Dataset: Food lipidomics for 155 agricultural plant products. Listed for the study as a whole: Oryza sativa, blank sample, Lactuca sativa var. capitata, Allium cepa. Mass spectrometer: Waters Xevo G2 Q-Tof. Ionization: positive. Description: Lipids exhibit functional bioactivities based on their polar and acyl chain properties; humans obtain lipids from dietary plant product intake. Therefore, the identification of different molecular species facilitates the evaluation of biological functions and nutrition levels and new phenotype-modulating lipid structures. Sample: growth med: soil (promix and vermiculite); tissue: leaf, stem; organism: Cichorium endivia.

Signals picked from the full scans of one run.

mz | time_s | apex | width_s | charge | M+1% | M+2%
697.477 | 754 | 3.1e2 | 3 | - | - | -
392.290 | 754 | 3.0e2 | 5 | - | - | -
715.510 | 754 | 4.6e2 | 4 | - | - | -
118.087 | 754 | 4.5e2 | 3 | - | - | -
170.128 | 755 | 1.2e3 | 11 | - | - | -
720.468 | 755 | 3.5e2 | 2 | - | - | -
712.508 | 755 | 7.3e2 | 3 | - | - | -
129.103 | 755 | 4.2e2 | 2 | - | - | -
871.574 | 756 | 6.6e2 | 1 | - | - | -
111.087 | 756 | 4.3e2 | 2 | - | - | -
688.498 | 756 | 4.4e2 | 3 | 1 | 60 | -
151.125 | 756 | 3.5e2 | 3 | - | - | -
716.523 | 756 | 5.7e2 | 8 | - | - | -
691.521 | 756 | 4.5e2 | 2 | - | - | -
190.951 | 756 | 3.6e2 | 1 | - | - | -
714.513 | 756 | 1.3e3 | 5 | - | - | -
125.109 | 757 | 3.1e2 | 1 | - | - | -
695.466 | 757 | 5.2e2 | 9 | - | - | -
128.106 | 757 | 4.9e2 | 2 | - | - | -
692.524 | 757 | 3.7e2 | 3 | - | - | -
167.031 | 757 | 3.3e2 | 4 | - | - | -
575.504 | 757 | 3.2e2 | 2 | - | - | -
147.931 | 758 | 1.1e3 | 3 | - | - | -
170.126 | 758 | 8.3e2 | 2 | - | - | -
149.929 | 758 | 1.2e3 | 3 | - | - | -
169.132 | 758 | 7.3e2 | 4 | - | - | -
715.492 | 758 | 3.6e2 | 3 | - | - | -
241.201 | 758 | 3.2e2 | 6 | - | - | -
536.453 | 758 | 3.2e2 | 1 | - | - | -
871.562 | 759 | 4.0e2 | 3 | - | - | -
151.120 | 759 | 3.6e2 | 2 | - | - | -
710.468 | 759 | 3.2e2 | 4 | - | - | -
691.505 | 759 | 6.7e2 | 2 | - | - | -
695.461 | 760 | 5.2e2 | 3 | 1 | 60 | -
169.122 | 760 | 3.5e2 | 2 | - | - | -
713.503 | 760 | 4.5e2 | 3 | - | - | -
151.123 | 760 | 3.1e2 | 2 | - | - | -
190.957 | 761 | 6.4e2 | 5 | - | - | -
697.468 | 761 | 2.9e2 | 3 | - | - | -
716.512 | 761 | 6.6e2 | 5 | - | - | -
692.521 | 761 | 3.5e2 | 2 | - | - | -
575.499 | 761 | 3.1e2 | 4 | - | - | -
695.475 | 761 | 4.4e2 | 3 | - | - | -
170.126 | 761 | 9.3e2 | 2 | - | - | -
139.123 | 761 | 4.1e2 | 3 | - | - | -
688.509 | 762 | 7.3e2 | 2 | - | - | -
170.129 | 762 | 1.0e3 | 2 | - | - | -
713.489 | 762 | 4.3e2 | 3 | - | - | -
598.488 | 762 | 3.7e2 | 2 | - | - | -
673.487 | 762 | 3.7e2 | 7 | - | - | -
690.511 | 762 | 1.3e3 | 2 | 1 | 50 | -
147.929 | 762 | 1.2e3 | 5 | - | - | -
188.958 | 762 | 9.1e2 | 5 | - | - | -
118.086 | 762 | 6.1e2 | 4 | - | - | -
125.106 | 762 | 3.2e2 | 4 | - | - | -
688.488 | 763 | 6.1e2 | 6 | - | - | -
698.472 | 763 | 3.8e2 | 2 | - | - | -
715.516 | 763 | 6.9e2 | 4 | 1 | 73 | -
111.091 | 763 | 3.7e2 | 2 | - | - | -
129.102 | 763 | 3.7e2 | 5 | - | - | -
139.041 | 763 | 3.6e2 | 2 | - | - | -
391.283 | 764 | 9.0e2 | 6 | - | - | -
695.465 | 764 | 5.6e2 | 3 | - | - | -
690.503 | 764 | 1.5e3 | 17 | - | - | -
673.467 | 764 | 4.0e2 | 2 | - | - | -
674.487 | 764 | 3.8e2 | 2 | - | - | -
695.449 | 765 | 1.1e3 | 2 | - | - | -
692.503 | 765 | 5.2e2 | 2 | - | - | -
241.198 | 765 | 4.4e2 | 2 | - | - | -
171.148 | 765 | 4.0e2 | 3 | - | - | -
169.137 | 765 | 3.8e2 | 1 | - | - | -
147.935 | 765 | 5.7e2 | 2 | - | - | -
149.022 | 765 | 5.1e2 | 6 | - | - | -
712.502 | 766 | 8.1e2 | 1 | - | - | -
125.110 | 766 | 3.2e2 | 2 | - | - | -
713.496 | 766 | 5.9e2 | 3 | - | - | -
170.133 | 767 | 6.6e2 | 3 | - | - | -
695.466 | 767 | 5.7e2 | 2 | - | - | -
689.499 | 767 | 4.8e2 | 2 | - | - | -
149.932 | 767 | 9.0e2 | 12 | - | - | -
391.281 | 767 | 5.0e2 | 3 | - | - | -
129.100 | 767 | 3.3e2 | 1 | - | - | -
697.482 | 767 | 4.8e2 | 1 | - | - | -
188.959 | 768 | 7.2e2 | 2 | - | - | -
688.491 | 768 | 6.2e2 | 7 | - | - | -
575.496 | 768 | 4.6e2 | 5 | - | - | -
241.203 | 768 | 3.5e2 | 4 | - | - | -
190.959 | 768 | 6.4e2 | 2 | - | - | -
111.092 | 768 | 4.0e2 | 3 | - | - | -
149.021 | 769 | 5.0e2 | 2 | - | - | -
234.053 | 769 | 3.3e2 | 2 | - | - | -
716.514 | 769 | 7.3e2 | 3 | - | - | -
697.472 | 769 | 4.5e2 | 3 | - | - | -
717.520 | 770 | 5.7e2 | 2 | - | - | -
199.175 | 770 | 4.5e2 | 2 | - | - | -
169.141 | 770 | 3.4e2 | 2 | - | - | -
713.485 | 770 | 5.9e2 | 6 | - | - | -
719.470 | 770 | 4.3e2 | 2 | - | - | -
712.500 | 770 | 1.3e3 | 3 | - | - | -
698.480 | 770 | 3.2e2 | 1 | - | - | -
671.456 | 771 | 4.7e2 | 2 | - | - | -
710.475 | 771 | 3.0e2 | 2 | - | - | -
691.503 | 771 | 7.6e2 | 1 | - | - | -
171.151 | 771 | 3.7e2 | 5 | - | - | -
149.024 | 771 | 3.1e2 | 2 | - | - | -
190.958 | 772 | 7.4e2 | 8 | - | - | -
715.503 | 772 | 7.0e2 | 7 | - | - | -
149.028 | 772 | 3.8e2 | 2 | - | - | -
716.497 | 772 | 4.0e2 | 2 | - | - | -
170.128 | 772 | 8.2e2 | 8 | - | - | -
688.487 | 772 | 6.6e2 | 5 | - | - | -
147.932 | 773 | 8.9e2 | 15 | - | - | -
575.500 | 773 | 5.6e2 | 2 | - | - | -
689.493 | 773 | 4.2e2 | 1 | - | - | -
710.475 | 774 | 3.6e2 | 2 | - | - | -
716.522 | 774 | 4.5e2 | 2 | - | - | -
710.459 | 774 | 3.5e2 | 2 | - | - | -
575.498 | 775 | 4.1e2 | 3 | - | - | -
144.986 | 775 | 3.3e2 | 3 | - | - | -
1100.104 | 775 | 3.0e2 | 2 | - | - | -
714.508 | 776 | 1.1e3 | 2 | - | - | -
689.503 | 776 | 4.3e2 | 3 | - | - | -
118.086 | 776 | 3.7e2 | 3 | - | - | -
156.119 | 776 | 3.4e2 | 2 | - | - | -
689.476 | 776 | 5.9e2 | 2 | - | - | -
170.130 | 776 | 7.4e2 | 2 | - | - | -
188.957 | 777 | 8.0e2 | 8 | - | - | -
190.955 | 777 | 7.1e2 | 2 | - | - | -
170.122 | 777 | 3.3e2 | 3 | - | - | -
713.494 | 777 | 6.3e2 | 1 | - | - | -
200.063 | 777 | 4.1e2 | 3 | - | - | -
691.519 | 778 | 3.0e2 | 2 | - | - | -
715.502 | 779 | 4.9e2 | 2 | - | - | -
690.500 | 779 | 7.7e2 | 7 | 1 | 34 | -
170.129 | 780 | 7.5e2 | 5 | - | - | -
186.041 | 780 | 4.5e2 | 3 | - | - | -
200.059 | 780 | 5.8e2 | 2 | - | - | -
186.045 | 780 | 6.1e2 | 6 | - | - | -
118.087 | 780 | 5.8e2 | 3 | - | - | -
181.027 | 780 | 3.9e2 | 2 | - | - | -
149.021 | 780 | 3.0e2 | 2 | - | - | -
170.123 | 781 | 4.1e2 | 1 | - | - | -
144.979 | 781 | 3.5e2 | 2 | - | - | -
147.934 | 781 | 6.9e2 | 2 | - | - | -
190.957 | 782 | 6.3e2 | 2 | - | - | -
149.934 | 783 | 8.7e2 | 2 | - | - | -
129.099 | 783 | 7.9e2 | 2 | - | - | -
1276.373 | 783 | 3.0e2 | 2 | - | - | -
1276.059 | 783 | 3.6e2 | 2 | - | - | -
146.985 | 784 | 5.5e2 | 3 | - | - | -
200.061 | 784 | 4.0e2 | 4 | - | - | -
186.048 | 785 | 4.6e2 | 6 | - | - | -
1276.043 | 785 | 3.3e2 | 4 | - | - | -
169.128 | 785 | 3.1e2 | 3 | - | - | -
149.935 | 787 | 5.5e2 | 2 | - | - | -
170.132 | 788 | 4.3e2 | 2 | - | - | -
690.498 | 789 | 4.2e2 | 2 | - | - | -
714.516 | 789 | 4.4e2 | 2 | - | - | -
147.931 | 789 | 8.2e2 | 8 | - | - | -
171.153 | 790 | 3.8e2 | 3 | - | - | -
129.108 | 792 | 3.0e2 | 1 | - | - | -
118.088 | 792 | 4.9e2 | 4 | - | - | -
105.957 | 792 | 3.2e2 | 1 | - | - | -
190.953 | 793 | 6.7e2 | 1 | - | - | -
170.133 | 793 | 4.2e2 | 1 | - | - | -
241.199 | 793 | 3.2e2 | 3 | - | - | -
171.154 | 794 | 3.6e2 | 3 | - | - | -
149.932 | 794 | 8.8e2 | 14 | - | - | -
188.959 | 795 | 9.9e2 | 4 | - | - | -
170.126 | 796 | 3.9e2 | 1 | - | - | -
103.957 | 796 | 7.1e2 | 5 | - | - | -
190.959 | 797 | 7.8e2 | 4 | - | - | -
197.000 | 797 | 3.2e2 | 3 | - | - | -
118.086 | 797 | 3.6e2 | 4 | - | - | -
188.956 | 798 | 7.7e2 | 2 | - | - | -
118.090 | 798 | 4.4e2 | 2 | - | - | -
690.499 | 798 | 3.2e2 | 1 | - | - | -
181.030 | 798 | 3.9e2 | 2 | - | - | -
114.091 | 799 | 3.2e2 | 3 | - | - | -
691.493 | 799 | 3.1e2 | 3 | - | - | -
188.965 | 800 | 3.3e2 | 3 | - | - | -
147.935 | 800 | 4.9e2 | 3 | - | - | -
169.138 | 800 | 3.9e2 | 2 | - | - | -
241.204 | 800 | 3.3e2 | 2 | - | - | -
170.130 | 800 | 7.4e2 | 2 | - | - | -
188.960 | 801 | 5.0e2 | 4 | - | - | -
149.934 | 801 | 9.2e2 | 2 | - | - | -
190.957 | 801 | 5.0e2 | 6 | - | - | -
170.126 | 802 | 5.4e2 | 2 | - | - | -
147.932 | 802 | 8.5e2 | 5 | - | - | -
118.085 | 802 | 4.5e2 | 4 | - | - | -
207.161 | 802 | 2.9e2 | 3 | - | - | -
147.931 | 803 | 9.2e2 | 9 | - | - | -
258.112 | 804 | 6.2e2 | 1 | - | - | -
105.955 | 805 | 3.7e2 | 2 | - | - | -
188.960 | 806 | 7.3e2 | 10 | - | - | -
170.132 | 807 | 4.5e2 | 4 | - | - | -
103.959 | 808 | 3.5e2 | 3 | - | - | -
170.127 | 808 | 4.6e2 | 2 | - | - | -
197.004 | 808 | 3.0e2 | 3 | - | - | -
190.962 | 809 | 6.3e2 | 2 | - | - | -
149.932 | 810 | 1.0e3 | 2 | - | - | -
190.957 | 811 | 6.2e2 | 2 | - | - | -
169.092 | 812 | 3.3e2 | 2 | - | - | -
147.935 | 812 | 7.1e2 | 2 | - | - | -
171.147 | 813 | 3.1e2 | 6 | - | - | -
147.929 | 813 | 1.0e3 | 3 | - | - | -
105.952 | 814 | 3.7e2 | 1 | - | - | -
103.955 | 816 | 3.7e2 | 2 | - | - | -
171.143 | 817 | 3.4e2 | 1 | - | - | -
190.957 | 817 | 5.8e2 | 2 | - | - | -
149.933 | 818 | 9.2e2 | 3 | - | - | -
171.149 | 819 | 4.0e2 | 2 | - | - | -
147.933 | 819 | 8.9e2 | 7 | - | - | -
170.126 | 819 | 3.5e2 | 2 | - | - | -
105.952 | 819 | 2.9e2 | 3 | - | - | -
147.929 | 821 | 5.7e2 | 3 | - | - | -
190.959 | 821 | 9.8e2 | 5 | - | - | -
188.963 | 821 | 7.9e2 | 3 | - | - | -
170.131 | 821 | 4.4e2 | 7 | - | - | -
147.937 | 822 | 5.1e2 | 3 | - | - | -
149.935 | 823 | 6.3e2 | 3 | - | - | -
149.932 | 823 | 8.4e2 | 10 | - | - | -
170.128 | 823 | 6.3e2 | 2 | - | - | -
103.958 | 823 | 5.3e2 | 3 | - | - | -
156.108 | 824 | 4.3e2 | 2 | - | - | -
105.954 | 825 | 3.3e2 | 1 | - | - | -
197.000 | 825 | 3.3e2 | 5 | - | - | -
146.981 | 825 | 1.4e3 | 10 | - | - | -
188.959 | 826 | 7.6e2 | 12 | - | - | -
149.936 | 827 | 6.4e2 | 4 | - | - | -
147.933 | 829 | 8.2e2 | 7 | - | - | -
190.960 | 829 | 8.3e2 | 2 | - | - | -
146.986 | 830 | 1.1e3 | 2 | - | - | -
171.147 | 830 | 3.8e2 | 4 | - | - | -
182.984 | 832 | 4.7e2 | 1 | - | - | -
170.128 | 832 | 5.0e2 | 4 | - | - | -
103.961 | 832 | 4.4e2 | 2 | - | - | -
146.983 | 833 | 1.0e3 | 8 | - | - | -
190.957 | 833 | 6.0e2 | 3 | - | - | -
118.087 | 834 | 4.5e2 | 6 | - | - | -
197.036 | 835 | 4.6e2 | 1 | - | - | -
103.959 | 837 | 4.7e2 | 2 | - | - | -
147.935 | 837 | 6.8e2 | 2 | - | - | -
103.956 | 838 | 6.3e2 | 1 | - | - | -
190.960 | 839 | 6.1e2 | 3 | - | - | -
188.954 | 840 | 6.5e2 | 2 | - | - | -
129.103 | 840 | 3.6e2 | 2 | - | - | -
170.131 | 841 | 7.5e2 | 2 | - | - | -
149.930 | 841 | 6.7e2 | 2 | - | - | -
171.137 | 842 | 3.0e2 | 2 | - | - | -
103.957 | 843 | 4.8e2 | 2 | - | - | -
170.128 | 843 | 3.4e2 | 3 | - | - | -
188.960 | 844 | 8.4e2 | 3 | - | - | -
190.963 | 844 | 5.2e2 | 1 | - | - | -
171.148 | 844 | 5.2e2 | 2 | - | - | -
147.931 | 844 | 8.2e2 | 1 | - | - | -
196.999 | 844 | 4.1e2 | 3 | - | - | -
149.930 | 845 | 6.8e2 | 3 | - | - | -
118.084 | 846 | 5.5e2 | 2 | - | - | -
170.131 | 848 | 4.6e2 | 4 | - | - | -
149.932 | 851 | 8.4e2 | 3 | - | - | -
103.952 | 852 | 3.4e2 | 1 | - | - | -
147.932 | 852 | 9.2e2 | 14 | - | - | -
177.059 | 853 | 3.9e2 | 2 | - | - | -
171.149 | 854 | 4.2e2 | 2 | - | - | -
139.042 | 854 | 3.6e2 | 1 | - | - | -
103.958 | 855 | 4.3e2 | 1 | - | - | -
118.087 | 855 | 4.2e2 | 12 | - | - | -
190.954 | 856 | 1.1e3 | 1 | - | - | -
170.127 | 856 | 4.7e2 | 3 | - | - | -
171.149 | 857 | 4.6e2 | 2 | - | - | -
155.108 | 858 | 3.3e2 | 2 | - | - | -
170.131 | 858 | 3.8e2 | 3 | - | - | -
190.960 | 859 | 6.1e2 | 5 | - | - | -
170.127 | 859 | 5.5e2 | 3 | - | - | -
146.978 | 860 | 4.8e2 | 3 | - | - | -
149.933 | 863 | 7.2e2 | 14 | - | - | -
171.137 | 863 | 3.6e2 | 4 | - | - | -
147.934 | 864 | 6.9e2 | 3 | - | - | -
190.952 | 865 | 5.7e2 | 2 | - | - | -
171.152 | 865 | 4.2e2 | 1 | - | - | -
190.961 | 866 | 6.4e2 | 2 | - | - | -
190.959 | 867 | 5.6e2 | 1 | - | - | -
149.936 | 867 | 4.8e2 | 2 | - | - | -
149.926 | 868 | 4.0e2 | 2 | - | - | -
118.085 | 868 | 4.2e2 | 2 | - | - | -
